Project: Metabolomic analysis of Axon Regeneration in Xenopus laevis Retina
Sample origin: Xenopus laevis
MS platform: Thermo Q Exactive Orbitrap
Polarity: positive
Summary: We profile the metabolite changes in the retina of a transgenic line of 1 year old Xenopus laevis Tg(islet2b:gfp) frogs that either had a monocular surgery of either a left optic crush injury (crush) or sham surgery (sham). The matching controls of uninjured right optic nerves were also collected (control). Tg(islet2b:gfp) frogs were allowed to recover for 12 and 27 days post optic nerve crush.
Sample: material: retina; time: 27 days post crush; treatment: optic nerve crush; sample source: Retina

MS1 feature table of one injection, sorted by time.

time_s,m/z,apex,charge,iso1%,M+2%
811,155.144,1.2e6,-,-,-
811,125.107,1.2e6,1,6,-
811,100.112,1.2e6,-,-,-
811,153.138,1.2e6,-,-,-
811,106.046,1.1e6,-,-,-
811,261.130,1.0e6,-,-,-
811,130.159,1.0e6,-,-,-
811,342.336,1.0e6,1,27,-
811,116.107,9.3e5,-,-,-
811,196.205,9.1e5,1,17,-
811,105.104,8.8e5,-,-,-
811,97.076,8.4e5,-,-,-
811,493.312,8.3e5,1,17,-
811,597.338,8.2e5,1,26,-
811,81.045,8.1e5,-,-,-
811,641.364,8.0e5,1,36,-
811,330.314,8.0e5,1,23,-
811,279.083,7.9e5,1,19,-
811,255.156,7.7e5,1,11,-
811,226.951,7.6e5,-,-,-
811,312.289,7.6e5,1,26,-
811,620.435,7.6e5,1,31,-
811,182.190,7.4e5,1,14,-
811,318.278,7.1e5,1,17,-
811,371.091,7.1e5,1,39,-
811,202.180,7.0e5,-,-,-
811,553.312,7.0e5,1,32,-
811,576.409,6.9e5,1,43,-
811,537.338,6.9e5,1,33,-
811,139.123,6.9e5,-,-,-
811,127.123,6.8e5,-,-,-
811,123.079,6.8e5,-,-,-
811,280.299,6.7e5,-,-,-
811,270.278,6.5e5,1,17,-
811,228.268,6.5e5,-,-,-
811,581.364,6.5e5,1,31,-
811,254.283,6.3e5,-,-,-
811,349.182,6.3e5,-,-,-
811,119.118,6.3e5,-,-,-
811,302.283,6.2e5,1,17,-
811,685.390,6.2e5,1,35,-
811,532.383,6.0e5,1,28,-
811,387.086,5.9e5,-,-,-
811,326.377,5.7e5,-,-,-
811,368.351,5.4e5,-,-,-
811,664.461,5.3e5,1,35,-
811,625.390,5.3e5,1,25,-
811,318.291,5.3e5,-,-,-
811,74.072,5.3e5,-,-,-
811,414.335,5.3e5,1,32,-
811,160.133,5.2e5,-,-,-
811,393.208,5.1e5,-,-,-
811,114.128,5.0e5,-,-,-
811,449.286,4.9e5,1,25,-
811,348.325,4.8e5,1,35,16
811,495.089,4.8e5,1,27,-
811,101.108,4.8e5,-,-,-
811,94.065,4.6e5,-,-,-
811,81.988,4.4e5,-,-,-
811,106.065,4.4e5,-,-,-
811,314.304,4.4e5,-,-,-
811,169.160,4.3e5,-,-,-
811,308.242,4.3e5,-,-,-
811,233.201,4.2e5,-,-,-
811,106.086,4.2e5,-,-,-
811,168.157,4.1e5,-,-,-
811,90.092,4.1e5,-,-,-
811,368.424,4.0e5,-,-,-
811,708.487,4.0e5,1,43,-
811,388.253,4.0e5,-,-,-
811,242.283,3.9e5,-,-,-
811,340.320,3.9e5,-,-,-
811,320.294,3.8e5,-,-,-
811,108.081,3.7e5,-,-,-
811,729.416,3.7e5,1,20,-
811,344.227,3.7e5,-,-,-
811,365.156,3.6e5,-,-,-
811,409.182,3.6e5,-,-,-
811,158.154,3.6e5,-,-,-
811,405.052,3.5e5,-,-,-
811,272.294,3.5e5,-,-,-
811,488.356,3.4e5,1,33,-
811,312.361,3.4e5,-,-,-
811,116.143,3.4e5,-,-,-
811,141.138,3.4e5,-,-,-
811,509.286,3.2e5,1,31,-
811,222.169,3.2e5,-,-,-
811,425.286,3.1e5,-,-,-
811,122.096,3.1e5,-,-,-
811,669.416,3.1e5,-,-,-
811,374.340,3.0e5,-,-,-
811,773.442,3.0e5,-,-,-
811,129.138,3.0e5,-,-,-
811,126.128,3.0e5,-,-,-
811,301.074,3.0e5,-,-,-
811,294.938,3.0e5,-,-,-
811,320.288,2.9e5,-,-,-
811,212.149,2.9e5,-,-,-
811,270.315,2.9e5,-,-,-
811,437.234,2.9e5,-,-,-
811,147.120,2.9e5,-,-,-
811,268.211,2.9e5,-,-,-
811,136.112,2.9e5,-,-,-
811,432.279,2.8e5,-,-,-
811,453.208,2.8e5,-,-,-
811,479.094,2.7e5,-,-,-
811,328.320,2.7e5,-,-,-
811,631.299,2.7e5,-,-,-
811,193.181,2.7e5,-,-,-
811,242.925,2.6e5,-,-,-
811,200.200,2.6e5,-,-,-
811,172.169,2.5e5,-,-,-
811,713.442,2.4e5,-,-,-
811,205.191,2.4e5,-,-,-
811,91.054,2.4e5,-,-,-
811,355.281,2.4e5,-,-,-
811,85.076,2.3e5,-,-,-
811,188.164,2.3e5,-,-,-
811,144.138,2.3e5,-,-,-
811,321.130,2.3e5,-,-,-
811,294.278,2.3e5,-,-,-
811,227.125,2.3e5,-,-,-
811,242.247,2.3e5,-,-,-
811,358.346,2.3e5,-,-,-
811,214.216,2.2e5,-,-,-
811,405.260,2.2e5,-,-,-
811,341.265,2.1e5,-,-,-
811,752.513,2.1e5,-,-,-
811,199.001,2.1e5,-,-,-
811,705.133,2.1e5,-,-,-
811,155.154,2.1e5,-,-,-
811,114.066,2.0e5,-,-,-
813,132.102,1.7e6,1,8,9
813,215.125,8.3e5,1,12,-
813,240.180,6.6e5,-,-,-
813,193.133,5.5e5,-,-,-
813,296.242,5.0e5,-,-,-
813,336.273,3.4e5,-,-,-
813,250.201,3.4e5,-,-,-
813,300.201,3.2e5,-,-,-
813,284.206,3.1e5,-,-,-
813,150.127,2.8e5,-,-,-
813,342.101,2.8e5,-,-,-
813,251.185,2.6e5,-,-,-
813,118.086,2.5e5,-,-,-
813,350.166,2.5e5,-,-,-
813,256.175,2.4e5,-,-,-
813,173.078,2.3e5,-,-,-
813,186.185,2.3e5,-,-,-
813,322.134,2.0e5,-,-,-
813,120.081,2.0e5,-,-,-
815,87.092,2.7e5,-,-,-
819,332.330,1.9e6,1,25,-
819,83.061,1.6e6,-,-,-
819,298.310,1.5e6,1,22,-
819,304.299,1.5e6,1,27,-
819,352.181,1.4e6,1,24,-
819,88.112,1.3e6,1,6,-
819,256.299,1.2e6,1,18,-
819,282.315,1.2e6,1,20,-
819,79.990,9.6e5,-,-,-
819,279.092,9.6e5,1,16,-
819,113.107,8.4e5,-,-,-
819,167.154,7.5e5,1,14,-
819,102.128,7.3e5,1,5,-
819,300.325,7.2e5,1,15,-
819,273.166,7.1e5,-,-,-
819,324.150,6.4e5,1,23,-
819,263.088,6.4e5,1,19,-
819,353.144,6.2e5,1,29,-
819,360.361,5.0e5,1,26,-
819,146.117,4.5e5,-,-,-
819,87.092,3.9e5,-,-,-
819,217.104,3.6e5,-,-,-
819,277.113,3.5e5,-,-,-
819,75.100,3.2e5,-,-,-
819,132.102,3.1e5,-,-,-
819,95.061,3.0e5,-,-,-
819,337.145,2.9e5,1,20,-
819,313.198,2.8e5,-,-,-
819,111.092,2.5e5,-,-,-
819,346.309,2.5e5,-,-,-
819,296.294,2.5e5,1,31,-
819,331.208,2.3e5,-,-,-
819,305.156,2.2e5,-,-,-
819,597.338,2.0e5,-,-,-
819,261.130,2.0e5,-,-,-
819,342.336,2.0e5,-,-,-
822,144.982,4.7e5,-,-,-
822,146.980,2.2e5,-,-,-
826,83.061,3.4e5,-,-,-
827,263.088,2.2e6,1,17,4
827,353.144,2.0e6,1,24,4
827,300.325,2.0e6,1,19,-
827,324.150,1.9e6,1,24,-
827,102.092,1.9e6,1,6,-
827,132.102,1.7e6,1,6,7
827,360.361,1.5e6,1,21,-
827,217.104,1.5e6,1,8,-
827,277.113,1.4e6,1,19,-
